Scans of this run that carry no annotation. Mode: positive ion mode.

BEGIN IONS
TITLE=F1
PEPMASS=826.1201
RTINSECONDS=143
138.0530 9
168.0503 4
168.0719 4
186.0856 3
188.0679 39
189.0755 15
205.0927 13
207.0967 3
211.0602 4
252.0743 5
274.0939 9
287.9988 3
326.1699 4
396.1597 3
621.9717 12
622.0318 100
623.0261 21
624.0276 7
END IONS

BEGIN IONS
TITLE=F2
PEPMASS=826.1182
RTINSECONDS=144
126.0552 4
138.0562 6
144.0855 3
145.0558 5
159.0865 4
168.0087 3
188.0360 5
188.0689 48
189.0723 10
204.0843 13
205.0983 17
206.0966 5
282.0864 3
350.2301 4
465.1404 3
622.0290 100
623.0328 18
624.0497 3
END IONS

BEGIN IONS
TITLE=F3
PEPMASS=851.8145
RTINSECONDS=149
138.0562 9
168.0647 26
186.0771 10
197.0420 20
204.0854 82
205.0972 10
229.1488 19
256.0759 10
274.0887 100
275.0934 26
292.1024 56
293.1108 9
366.1351 72
367.1418 17
368.1359 8
528.1902 8
657.2396 15
662.2889 9
END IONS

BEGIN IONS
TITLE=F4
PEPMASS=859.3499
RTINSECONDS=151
145.0503 13
163.0601 58
173.0925 23
186.0776 9
204.0862 100
205.0885 8
274.1382 9
325.1121 19
366.1411 42
367.1462 8
454.2142 12
454.7165 6
501.2654 8
528.1910 16
532.2626 13
690.2451 9
704.3459 61
705.3479 31
END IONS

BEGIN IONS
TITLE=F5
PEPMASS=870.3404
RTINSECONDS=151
145.0506 18
163.0601 85
173.0909 27
186.0772 11
204.0861 100
205.0873 21
274.0925 15
274.1443 22
325.1261 11
347.0943 18
366.1389 40
367.1374 10
509.1416 15
528.1897 16
704.3447 20
705.3632 21
708.8011 11
726.3289 34
END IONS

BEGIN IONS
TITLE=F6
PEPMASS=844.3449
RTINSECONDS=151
126.0577 16
138.0546 8
145.0489 11
163.0615 24
168.0636 16
173.0905 8
186.0777 8
204.0852 100
205.0864 16
228.1335 8
295.1057 17
325.1132 21
366.1405 64
367.1457 20
704.3521 40
705.3466 21
706.3533 8
822.2897 13
END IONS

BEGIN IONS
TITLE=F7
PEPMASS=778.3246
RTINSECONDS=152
126.0564 11
127.0403 6
138.0579 5
145.0505 14
163.0591 38
168.0616 8
173.0927 30
186.0759 8
204.0847 100
205.0901 13
274.1374 9
366.1396 17
431.2111 9
501.2697 8
528.1994 6
532.2601 9
704.3458 26
705.3605 9
END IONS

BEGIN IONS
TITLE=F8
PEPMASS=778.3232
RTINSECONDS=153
126.0560 5
138.0560 8
145.0514 10
163.0602 36
168.0653 13
173.0911 30
186.0761 9
204.0866 100
205.0898 10
274.1405 14
366.1389 26
367.1418 8
431.2148 5
501.2688 9
528.1938 7
532.2596 15
704.3461 45
705.3521 15
END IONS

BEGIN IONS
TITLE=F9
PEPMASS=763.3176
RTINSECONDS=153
138.0542 14
145.0492 8
163.0602 28
168.0656 8
173.0927 31
186.0741 10
204.0863 100
205.0906 11
241.0680 6
274.1382 13
295.1011 9
366.1375 18
431.2111 8
454.2179 6
501.2708 12
532.2624 10
704.3444 39
705.3530 15
END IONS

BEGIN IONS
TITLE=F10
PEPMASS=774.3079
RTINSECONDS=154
138.0526 7
145.0499 15
163.0589 57
168.0650 9
173.0929 36
186.0744 21
204.0844 100
205.0865 6
274.1420 13
325.1132 12
366.1382 24
431.2162 6
501.2662 8
528.1826 13
532.2618 13
690.2495 5
704.3491 41
726.3332 6
END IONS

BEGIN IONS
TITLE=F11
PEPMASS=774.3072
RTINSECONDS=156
126.0590 8
127.0386 16
138.0567 15
145.0505 28
163.0624 35
173.0930 30
186.0773 20
204.0865 100
205.0872 8
222.0898 10
274.1370 15
366.1381 22
416.1578 9
501.2739 10
532.2557 9
535.2435 9
704.3456 29
705.3555 11
END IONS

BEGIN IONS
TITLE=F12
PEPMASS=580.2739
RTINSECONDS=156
101.0724 14
116.0717 26
167.0769 9
181.0968 8
209.0893 8
210.0816 7
213.1225 100
214.1247 15
222.0914 8
240.0966 45
241.0999 8
257.1335 8
339.1163 7
340.1574 9
351.1313 7
367.1525 8
368.1555 9
403.1690 8
END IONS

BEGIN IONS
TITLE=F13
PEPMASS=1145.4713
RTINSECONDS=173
163.0586 7
168.0571 8
204.0919 18
233.1489 21
265.1154 8
274.0934 8
348.1479 7
366.1334 10
366.1699 15
461.2335 11
497.2563 100
498.2537 34
499.2140 7
659.3106 10
660.3357 10
821.3685 11
822.3605 12
983.4303 10
END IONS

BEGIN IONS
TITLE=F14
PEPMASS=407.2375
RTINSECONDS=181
110.0640 9
112.0368 9
122.0598 9
126.0598 9
128.1059 22
129.1013 9
164.1106 25
174.0779 11
194.1145 11
195.1205 14
197.1260 10
212.1266 65
215.1403 9
230.1031 9
230.1372 100
231.1398 14
258.1293 10
323.1946 17
END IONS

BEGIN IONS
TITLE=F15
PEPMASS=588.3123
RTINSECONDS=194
124.0406 18
129.0663 11
146.0577 15
166.0593 42
177.0547 10
184.0802 13
195.1107 23
205.1453 10
213.1228 80
226.0743 12
249.1286 15
251.1434 14
257.1024 11
261.1277 16
268.0799 37
279.1425 32
310.1731 100
311.1746 17
END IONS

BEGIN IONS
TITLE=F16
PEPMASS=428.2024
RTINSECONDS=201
86.0991 4
104.1085 22
124.9990 7
134.0928 4
151.0482 3
166.0634 4
175.1145 4
184.0727 100
185.0744 13
185.1579 6
186.0748 3
189.1111 4
199.0894 4
215.1386 18
216.1364 4
245.1321 5
259.1024 3
410.1859 5
END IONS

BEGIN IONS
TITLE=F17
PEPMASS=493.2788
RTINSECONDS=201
112.1144 17
119.0511 17
120.0593 15
129.1413 17
145.0262 14
148.0349 13
155.1175 48
212.1808 15
214.1913 13
225.0910 16
229.1972 34
251.0720 47
252.0734 14
265.0841 100
266.0898 31
421.2113 16
466.2692 26
493.2761 71
END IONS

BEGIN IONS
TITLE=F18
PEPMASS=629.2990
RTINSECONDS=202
162.0559 4
181.0875 4
186.0961 4
196.0359 4
199.0997 4
208.0580 4
213.1220 100
214.1267 14
233.1312 4
236.0648 5
265.0677 5
268.0818 6
302.1277 4
304.2025 4
387.1849 5
411.1756 4
601.2739 4
627.3750 5
END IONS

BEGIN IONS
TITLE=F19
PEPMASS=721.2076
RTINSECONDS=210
107.0442 7
109.0248 10
127.0408 6
162.0538 46
163.0567 8
190.0479 100
191.0532 11
207.0620 8
208.0596 49
209.0584 9
229.1537 7
270.0740 8
316.0836 15
334.0909 16
352.1002 10
366.1131 7
478.1360 7
494.2819 6
END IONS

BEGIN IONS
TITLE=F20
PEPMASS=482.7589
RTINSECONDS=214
104.1078 5
116.0731 5
136.0727 7
156.0761 7
175.1195 14
177.0557 8
184.0716 5
187.1429 100
188.1498 20
213.0912 8
215.1378 77
216.1420 9
234.1111 6
251.1033 5
328.2303 7
425.2117 20
426.2172 9
444.2043 5
END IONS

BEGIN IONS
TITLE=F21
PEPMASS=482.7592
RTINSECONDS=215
86.0971 9
136.0748 7
175.1164 10
176.0961 10
177.0552 21
184.0698 4
187.1436 100
188.1450 17
209.0829 4
213.0855 5
215.0604 5
215.1377 58
292.2030 4
308.1954 16
321.1644 6
322.2083 5
425.2130 22
426.2137 8
END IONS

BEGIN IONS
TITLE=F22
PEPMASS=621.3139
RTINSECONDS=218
177.0527 46
222.0964 8
263.1415 27
265.1527 14
295.1627 13
323.1559 8
331.9496 10
351.9598 11
393.9713 21
413.9784 18
415.9709 13
455.9895 17
457.9840 9
475.9941 21
477.9899 43
540.0039 100
541.0084 9
558.0164 29
END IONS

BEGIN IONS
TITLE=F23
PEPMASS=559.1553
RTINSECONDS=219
116.0686 2
146.0600 5
162.0548 100
163.0589 12
177.0526 6
190.0494 32
191.0517 3
208.0598 18
221.1273 2
251.1357 5
262.0696 3
269.1489 3
270.0794 2
334.0923 3
END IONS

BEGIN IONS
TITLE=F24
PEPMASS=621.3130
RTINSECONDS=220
177.0540 22
220.1133 7
263.1362 13
265.1561 7
290.9261 8
293.1482 5
295.1619 12
353.9480 7
393.9654 15
413.9753 8
415.9749 11
455.9880 12
470.2285 5
475.9904 15
477.9872 21
540.0069 100
541.0107 13
558.0184 29
END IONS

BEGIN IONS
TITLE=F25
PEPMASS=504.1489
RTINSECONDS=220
109.0310 6
133.0666 6
136.0799 11
144.0429 5
159.0913 6
162.0553 100
163.0581 9
175.1162 7
177.0511 8
190.0489 15
208.0546 9
216.1090 5
245.1560 10
246.1516 6
251.1433 9
252.1486 7
273.1454 5
331.2122 5
END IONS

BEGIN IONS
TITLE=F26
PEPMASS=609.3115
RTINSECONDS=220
116.0716 20
162.0543 13
177.0537 16
192.0625 9
206.1016 100
207.1024 10
211.1423 10
213.1222 9
239.1336 10
263.1394 31
283.1652 9
293.1494 24
313.0685 11
319.1823 50
320.1922 13
343.0765 10
347.1734 29
409.0926 11
END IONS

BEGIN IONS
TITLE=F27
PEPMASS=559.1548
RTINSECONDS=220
97.0303 3
146.0604 8
162.0549 100
163.0571 8
177.0540 12
184.0719 3
190.0491 27
191.0516 6
208.0612 19
209.0656 6
213.1230 3
229.1526 4
245.0716 3
249.1255 4
252.1363 4
269.1496 3
377.2828 3
410.2164 3
END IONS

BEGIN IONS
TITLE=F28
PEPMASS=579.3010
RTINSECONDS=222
86.0976 11
110.0684 10
116.0731 20
120.0797 32
130.0852 11
133.1001 8
158.0827 10
159.0784 27
176.0910 100
187.0680 15
190.0604 8
213.1235 8
217.1315 11
253.1520 8
263.1377 17
289.1786 35
300.1506 8
317.1688 33
END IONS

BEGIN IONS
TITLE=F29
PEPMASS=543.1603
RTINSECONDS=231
120.0816 10
132.0444 5
146.0594 100
147.0638 13
159.0851 5
162.0545 15
163.0554 5
174.0546 35
191.0701 6
192.0673 16
203.1015 5
208.0625 8
213.1209 10
247.1412 5
268.1553 5
297.2264 5
540.3290 7
541.2817 5
END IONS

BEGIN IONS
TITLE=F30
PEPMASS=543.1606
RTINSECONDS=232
109.0342 4
129.1411 4
137.0640 4
146.0598 100
147.0609 11
151.0758 4
155.0850 3
162.0528 20
174.0561 20
175.0567 5
190.0463 6
191.0702 5
192.0654 18
196.1391 3
208.0609 6
211.1464 4
239.1836 4
394.2870 4
END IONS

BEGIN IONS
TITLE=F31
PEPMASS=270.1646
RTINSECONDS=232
84.0838 9
91.0529 9
112.1110 35
113.0715 5
119.0496 28
120.0493 6
147.0440 100
148.0480 16
150.0644 12
155.1189 20
156.1228 5
160.0540 5
163.0751 8
164.0815 5
165.0916 9
191.0698 71
204.1040 11
248.1272 20
END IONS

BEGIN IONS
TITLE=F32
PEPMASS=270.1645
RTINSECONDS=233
84.0798 5
112.1101 14
113.0722 6
113.1193 6
119.0504 33
129.1395 6
135.0459 3
147.0437 100
148.0492 11
150.0690 16
155.1185 20
163.0735 22
165.0887 11
167.0671 4
191.0697 62
192.0733 7
204.1023 7
248.1240 6
END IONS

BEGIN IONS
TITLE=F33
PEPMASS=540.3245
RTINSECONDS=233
112.1124 21
146.0595 100
147.0434 33
151.0785 10
162.0553 15
174.0557 30
175.1161 10
184.0735 10
191.0697 60
204.1004 17
229.1992 15
235.1070 11
248.1257 21
319.1997 24
320.2067 11
375.2421 15
393.2834 9
540.3303 9
END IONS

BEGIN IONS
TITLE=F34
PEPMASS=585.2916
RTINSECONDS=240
116.0696 4
120.0804 13
126.0525 7
138.0548 14
162.0532 5
166.0487 100
167.0512 13
170.1155 6
177.0533 5
181.0993 6
213.1201 3
251.1389 6
263.1412 5
295.1652 21
297.1605 5
324.1617 4
541.2639 6
585.2935 18
END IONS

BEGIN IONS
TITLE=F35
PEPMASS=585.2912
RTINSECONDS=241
108.0444 4
116.0711 4
120.0811 11
122.0586 5
126.0575 5
138.0541 15
148.0395 4
166.0497 100
167.0531 12
170.1164 3
213.1248 6
233.1293 3
277.1491 7
279.1376 4
295.1635 15
297.1586 3
541.2672 4
585.2919 12
END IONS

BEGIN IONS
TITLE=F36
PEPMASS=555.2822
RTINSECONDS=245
120.0830 4
136.0400 100
137.0435 4
146.0623 5
147.0397 4
152.0471 3
159.0888 4
162.0541 6
198.0951 4
215.1400 10
221.1269 10
263.1370 5
265.1539 11
266.1580 5
283.1387 4
500.2788 4
511.2482 9
512.2619 5
END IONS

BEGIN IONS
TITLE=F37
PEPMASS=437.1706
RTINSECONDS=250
147.0449 6
162.0594 4
177.0538 4
213.1230 4
306.0508 4
316.0629 9
318.0508 4
319.0544 4
321.0772 4
334.0729 4
346.0699 5
348.0820 10
349.0744 14
351.0847 5
366.1028 13
378.0962 100
379.0993 23
420.1455 12
END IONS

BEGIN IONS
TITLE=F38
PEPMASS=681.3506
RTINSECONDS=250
104.0509 16
120.0788 12
158.0995 16
175.1153 10
203.1205 100
207.0671 12
214.1196 10
215.1487 10
231.1167 61
247.1039 15
304.1616 11
345.1664 23
346.1603 10
417.2399 22
422.2036 11
530.3302 13
661.3790 26
679.3660 11
END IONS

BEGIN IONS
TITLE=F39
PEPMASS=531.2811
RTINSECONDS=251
95.0881 15
110.0740 16
119.0474 11
120.0787 16
137.0591 11
145.0302 21
169.1329 10
177.0537 100
185.1393 10
210.1313 13
223.1435 13
226.1067 10
241.1592 17
242.1480 10
252.1463 10
404.2796 17
409.2339 13
450.3029 11
END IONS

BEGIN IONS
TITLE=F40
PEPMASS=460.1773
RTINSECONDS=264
116.0704 54
120.0782 68
130.0481 96
140.1407 51
145.1006 42
148.0610 88
163.0644 44
172.1310 71
177.0578 100
196.0916 47
200.1258 47
228.0463 49
249.1467 96
263.1385 62
277.2228 48
294.2430 100
295.2488 63
312.2532 43
END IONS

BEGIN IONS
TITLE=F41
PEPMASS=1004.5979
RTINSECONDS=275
207.0577 10
208.0593 9
229.1547 66
230.1542 12
244.1262 8
261.1602 13
337.2274 9
374.2427 69
375.2437 15
460.2852 15
462.2603 16
463.2650 10
480.2842 23
489.2379 9
489.3037 100
490.3024 30
498.2728 9
538.2908 12
END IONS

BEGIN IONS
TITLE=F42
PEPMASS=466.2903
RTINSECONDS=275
86.0999 7
126.0203 11
156.0773 14
157.1365 10
161.1375 8
177.0558 15
177.1260 8
177.1641 8
185.1249 12
201.1643 7
204.0957 10
208.0616 9
420.2800 11
421.2810 9
422.2345 7
422.2912 10
464.2754 8
466.2906 100
END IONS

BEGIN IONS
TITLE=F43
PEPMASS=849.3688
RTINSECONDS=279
147.0440 25
169.0966 21
177.0550 89
178.0546 18
245.1834 21
323.0920 14
324.0946 17
326.2301 19
327.2325 12
411.2051 27
413.2740 100
414.2810 16
439.1823 100
440.1909 22
585.2215 32
586.2288 12
615.2332 29
720.3775 18
END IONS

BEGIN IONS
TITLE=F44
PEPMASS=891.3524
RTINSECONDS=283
130.0508 10
177.0540 100
178.0608 24
181.0503 12
207.0652 9
208.0617 10
291.1327 37
292.1364 17
381.1303 17
382.1392 17
387.1483 11
403.1359 14
413.1211 9
415.1434 12
439.1898 17
579.1841 10
591.1907 13
697.3100 11
END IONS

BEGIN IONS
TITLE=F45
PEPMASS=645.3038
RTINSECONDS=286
145.0239 15
147.0444 16
177.0547 100
181.0484 27
191.0716 30
204.0990 15
211.1457 14
234.1106 33
235.1037 13
263.1301 12
305.1854 25
322.2104 20
413.3015 13
468.2491 47
480.2430 17
481.2559 12
498.2603 69
499.2622 31
END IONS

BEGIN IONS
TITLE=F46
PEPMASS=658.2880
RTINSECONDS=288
121.0990 11
126.0223 26
151.0763 100
152.0796 17
177.0545 9
189.1611 18
191.1053 40
205.1239 32
217.0835 15
219.1364 9
219.1729 11
248.0929 10
332.1889 38
335.2164 11
344.1897 12
357.2354 16
403.2607 11
482.2587 18
END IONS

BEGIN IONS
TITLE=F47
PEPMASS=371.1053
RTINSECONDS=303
115.0625 5
145.0960 5
148.0530 4
156.0113 7
182.0603 13
194.0606 6
200.0496 7
216.1969 11
227.0960 5
228.0475 100
229.0506 25
230.0387 9
284.0889 5
286.0571 5
352.3083 5
END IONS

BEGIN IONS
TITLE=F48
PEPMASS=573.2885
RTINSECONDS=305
116.0686 9
120.0818 11
154.0519 9
159.0769 5
170.0812 16
172.0962 18
177.0479 5
191.1051 8
211.1458 7
226.1136 5
239.1411 8
263.1385 11
264.1371 6
267.1386 8
283.1643 100
284.1738 22
285.1670 5
311.1606 21
END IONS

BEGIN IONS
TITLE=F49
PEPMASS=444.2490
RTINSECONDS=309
94.0712 4
120.0796 6
122.0611 12
136.0717 4
138.0911 100
140.1075 6
145.0335 4
148.0615 4
149.1290 4
159.1177 4
165.0970 4
177.0536 5
187.1473 4
207.1482 24
224.1838 4
227.0863 4
251.1742 16
444.2494 6
END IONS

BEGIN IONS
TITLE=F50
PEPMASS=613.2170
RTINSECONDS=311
89.0379 6
117.0301 4
130.0817 3
145.0269 41
149.0602 3
177.0548 100
178.0576 19
187.1055 6
246.1116 9
354.2541 4
359.2141 3
378.0968 5
415.3224 4
416.3079 5
420.1523 11
437.1678 16
486.0860 3
611.4214 3
END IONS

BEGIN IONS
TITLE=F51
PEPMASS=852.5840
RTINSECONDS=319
177.0541 2
229.1543 6
246.1429 3
246.1839 3
247.2015 3
273.1805 2
290.2064 3
344.2603 4
359.2254 4
361.2236 2
361.2841 51
362.2861 8
363.2968 3
365.3158 5
379.2377 3
379.2944 100
380.2993 13
496.2792 2
END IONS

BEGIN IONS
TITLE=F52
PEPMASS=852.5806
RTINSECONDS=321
127.0398 6
139.0260 7
147.0443 6
203.1078 6
219.1026 7
235.0943 6
293.2081 6
359.2318 6
361.2431 7
361.2847 61
362.2876 20
363.2796 7
365.3206 24
379.2931 100
380.3012 30
443.2168 6
459.1591 6
475.2690 7
END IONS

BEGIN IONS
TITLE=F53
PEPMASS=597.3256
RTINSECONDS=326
175.0811 6
182.0947 6
210.0888 54
211.0928 10
228.0979 21
229.1489 12
232.1707 16
238.0857 100
239.0865 19
240.0918 7
240.1281 7
256.0997 19
295.1608 8
323.1702 46
324.1804 14
341.1780 6
351.1689 15
352.1668 6
END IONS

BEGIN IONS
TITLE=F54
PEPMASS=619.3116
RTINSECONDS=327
165.0915 9
269.9361 9
290.9230 7
331.9517 8
390.1801 8
413.9737 13
415.9660 11
455.9893 33
457.9763 12
475.9952 22
476.2488 10
477.9873 36
504.2358 9
522.2509 9
540.0061 100
541.0161 13
558.0204 13
619.3101 42
END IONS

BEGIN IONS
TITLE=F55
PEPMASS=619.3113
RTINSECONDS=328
120.0799 7
125.9861 9
177.0526 8
287.9423 7
291.9375 8
293.2172 7
331.9489 10
351.9616 13
393.9678 13
413.9811 9
415.9716 18
443.2356 12
455.9871 8
475.9948 16
477.9883 40
540.0084 100
558.0123 28
619.3117 13
END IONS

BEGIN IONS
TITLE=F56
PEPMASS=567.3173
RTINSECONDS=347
86.0977 5
116.0729 9
131.0862 3
151.0734 21
165.0963 3
170.1003 3
191.1056 6
193.1556 3
198.0905 38
199.0917 9
217.0821 5
226.0855 100
227.0898 14
283.1799 4
311.1707 6
339.1720 8
340.1771 3
440.2611 4
END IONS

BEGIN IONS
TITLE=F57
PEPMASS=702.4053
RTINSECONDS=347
86.0950 7
87.0567 4
116.0707 6
165.1311 4
215.1420 6
215.1717 4
279.2331 4
287.1717 20
315.1723 5
333.1764 100
334.1816 19
361.1685 4
412.2590 4
446.2624 6
474.2615 8
526.3304 4
559.3511 5
587.3309 4
END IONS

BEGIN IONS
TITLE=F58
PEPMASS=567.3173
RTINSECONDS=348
86.1023 4
116.0570 4
151.0749 4
152.0022 5
168.1004 4
177.0551 4
185.1704 4
191.1023 7
198.0902 57
199.0947 8
226.0844 100
227.0871 13
228.0893 6
256.1366 4
284.1799 4
289.1501 4
339.1711 6
411.0890 4
END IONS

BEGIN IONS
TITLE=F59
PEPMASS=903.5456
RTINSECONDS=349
145.0512 11
147.1114 6
161.1081 6
177.0539 10
186.0954 7
187.0605 6
217.1456 8
308.2473 7
312.1609 7
317.2772 7
337.2416 6
496.3066 7
531.3147 6
589.1873 11
589.3035 100
590.2955 56
591.2595 7
636.8660 7
END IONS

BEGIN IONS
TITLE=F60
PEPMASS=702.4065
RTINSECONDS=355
116.0708 4
177.0510 2
199.1793 3
227.1778 3
229.1517 4
271.1437 4
287.1738 5
288.1818 3
315.1737 2
333.1788 100
334.1845 22
335.1852 3
402.2372 5
428.2645 3
446.2638 3
474.2586 13
475.2644 3
587.3415 3
END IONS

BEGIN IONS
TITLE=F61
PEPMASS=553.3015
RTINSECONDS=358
150.0728 6
151.0751 100
152.0808 21
175.0736 15
177.0914 8
191.1051 22
193.0816 5
216.0765 15
217.0856 47
219.0838 6
247.0934 15
248.0907 7
291.0889 12
359.2611 10
360.2555 12
379.2788 7
442.2706 12
443.2742 7
END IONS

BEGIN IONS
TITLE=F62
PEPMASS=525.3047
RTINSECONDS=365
85.0315 6
91.0562 7
105.0714 12
111.1131 5
120.0831 5
135.0034 5
145.0334 5
184.0748 100
185.0786 13
195.1437 6
196.0880 5
198.9742 5
222.0537 5
243.1701 6
253.2010 6
269.1665 21
297.1605 11
327.1764 5
END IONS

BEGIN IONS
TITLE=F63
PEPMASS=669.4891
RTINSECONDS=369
140.0374 3
147.0808 5
151.0688 3
165.0922 5
181.0827 3
187.1459 3
197.9137 3
199.1773 3
217.0364 3
316.1595 2
323.0630 2
324.1405 3
390.2140 2
495.3194 2
532.2977 2
622.0172 3
667.4794 2
669.4920 100
END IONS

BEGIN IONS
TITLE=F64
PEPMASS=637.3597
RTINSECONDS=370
101.0404 4
109.1019 4
133.1088 3
137.0976 3
165.0364 5
165.0903 100
166.0919 12
167.0695 22
168.0722 3
189.1247 3
199.0367 5
205.0847 3
205.1257 8
227.1835 4
257.2385 3
326.2317 3
341.1265 4
457.3307 3
END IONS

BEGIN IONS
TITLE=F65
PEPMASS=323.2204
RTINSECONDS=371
91.0586 6
95.0515 5
111.0431 8
123.0450 100
124.0454 20
125.0482 10
137.0562 13
142.0784 6
149.0577 6
150.0636 6
174.8730 7
277.2085 6
312.1558 6
END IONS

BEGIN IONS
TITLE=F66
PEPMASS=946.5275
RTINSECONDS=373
229.1547 57
263.1383 100
264.1398 26
315.1687 26
412.2217 47
462.2392 84
463.2444 33
525.3016 47
569.3326 83
570.3416 36
577.2995 94
578.2998 44
603.3182 48
684.3939 34
716.3989 67
717.4116 36
831.4683 66
832.4651 40
END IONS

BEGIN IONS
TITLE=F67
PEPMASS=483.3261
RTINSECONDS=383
86.0973 5
104.1066 20
124.9997 13
184.0430 4
184.0725 100
185.0774 4
186.0777 2
299.2598 3
308.2968 6
309.3003 2
END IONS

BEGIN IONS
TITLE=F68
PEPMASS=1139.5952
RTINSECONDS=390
104.1084 20
187.1031 6
431.3351 7
520.2479 5
520.3407 100
521.3486 23
522.3524 7
542.3123 9
674.2425 5
1119.4519 6
1137.5836 6
END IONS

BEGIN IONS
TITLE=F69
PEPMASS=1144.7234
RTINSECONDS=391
104.1070 9
184.0764 12
194.0667 4
391.2604 4
443.3673 3
505.2805 4
516.3066 3
520.3387 100
521.3472 34
522.3275 4
542.3096 6
563.2860 7
647.3828 4
END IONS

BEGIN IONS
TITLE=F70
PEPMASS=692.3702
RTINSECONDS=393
84.0462 11
123.0400 7
197.1354 7
201.1643 6
215.1491 8
221.0762 11
337.1311 6
338.1931 5
357.1324 6
419.2018 8
471.2069 6
502.2791 6
516.2464 6
517.3397 9
530.2891 6
692.3726 100
END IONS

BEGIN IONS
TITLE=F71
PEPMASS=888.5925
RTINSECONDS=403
104.1081 19
123.1160 5
147.1149 6
319.3046 4
354.1846 6
395.2849 5
459.2440 35
460.2491 7
496.3449 6
518.3210 100
519.2216 6
519.3289 29
857.5521 4
END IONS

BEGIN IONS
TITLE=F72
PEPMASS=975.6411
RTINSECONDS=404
104.1080 7
184.0721 13
393.2581 7
395.2630 3
409.3435 2
496.1972 3
496.2837 7
496.3399 100
497.3444 33
498.3049 3
498.3495 11
499.2669 2
518.3193 4
519.3159 2
671.2667 2
END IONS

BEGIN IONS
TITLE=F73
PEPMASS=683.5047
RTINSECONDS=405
109.1029 3
138.0576 2
159.0839 2
196.1182 3
201.1653 2
219.1774 2
229.0872 2
317.1749 2
353.1844 2
364.1047 2
412.2858 2
567.3120 3
681.3907 2
681.5308 2
683.5043 100
END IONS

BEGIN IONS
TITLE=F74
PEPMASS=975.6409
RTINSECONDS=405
101.0698 6
104.0482 6
133.0614 7
184.0689 7
279.2337 6
318.3002 7
367.2739 5
379.2943 6
393.2664 6
395.2468 7
438.3087 11
439.3317 5
461.2752 6
496.2726 6
496.3376 100
497.2226 6
497.3398 25
540.3541 5
END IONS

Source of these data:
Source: Mus musculus
Acquired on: maXis
Preparation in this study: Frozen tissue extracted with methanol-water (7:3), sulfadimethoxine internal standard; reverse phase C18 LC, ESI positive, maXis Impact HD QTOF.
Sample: method: C18 reverse phase, ESI positive, maXis Impact HD; treatment: gavage of Taurocholic acid; background: antibiotic treated (ampicillin, vancomycin, neomycin, metronidazole); material: feces; health: healthy; extract: methanol-water (7:3)
Dataset: Antibiotic Mice All Tissue
